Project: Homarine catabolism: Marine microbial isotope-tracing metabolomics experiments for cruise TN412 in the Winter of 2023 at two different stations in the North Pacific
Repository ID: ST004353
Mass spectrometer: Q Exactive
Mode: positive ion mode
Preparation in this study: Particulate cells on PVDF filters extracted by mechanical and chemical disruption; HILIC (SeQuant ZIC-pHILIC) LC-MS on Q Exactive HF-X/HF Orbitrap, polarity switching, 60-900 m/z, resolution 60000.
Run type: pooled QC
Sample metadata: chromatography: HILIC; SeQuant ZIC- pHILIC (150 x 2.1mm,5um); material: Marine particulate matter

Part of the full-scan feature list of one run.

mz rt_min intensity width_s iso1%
366.373 5.83 3.4e4 36 -
68.050 5.83 3.2e4 9 -
215.088 5.84 3.3e4 26 -
257.267 5.86 5.7e4 46 -
277.199 5.89 2.1e5 282 11
161.096 5.89 9.4e4 255 -
97.040 5.89 5.4e4 23 -
159.031 5.89 3.3e4 14 -
117.066 5.91 7.6e4 20 -
191.070 5.91 5.2e4 19 -
428.276 5.91 3.2e4 24 -
97.065 5.91 3.1e4 28 -
362.093 5.91 2.9e4 19 -
310.926 5.91 2.9e4 9 -
146.980 5.92 1.3e5 179 -
158.154 5.92 3.5e4 27 -
292.014 5.94 1.8e5 239 -
383.218 5.94 8.2e4 189 -
365.207 5.94 5.3e4 60 -
125.090 5.94 3.0e4 9 -
186.222 5.94 2.9e4 8 -
217.089 5.94 2.8e4 11 -
192.945 5.95 6.6e4 17 -
98.985 5.95 5.3e4 55 -
73.077 5.97 1.8e5 38 -
114.119 5.97 1.6e5 450 -
367.094 5.97 1.6e5 26 -
96.081 5.97 9.2e4 156 -
150.027 5.97 3.3e4 27 -
329.280 5.98 3.5e4 85 -
199.169 5.98 3.5e4 75 -
404.032 6.00 9.0e4 16 -
277.922 6.00 6.6e4 12 -
489.010 6.00 5.1e4 18 -
208.170 6.00 3.6e4 10 -
415.212 6.00 3.3e4 29 -
223.977 6.01 2.5e5 321 -
107.967 6.01 2.4e5 17 -
319.055 6.01 1.3e5 21 -
112.051 6.01 4.3e4 8 -
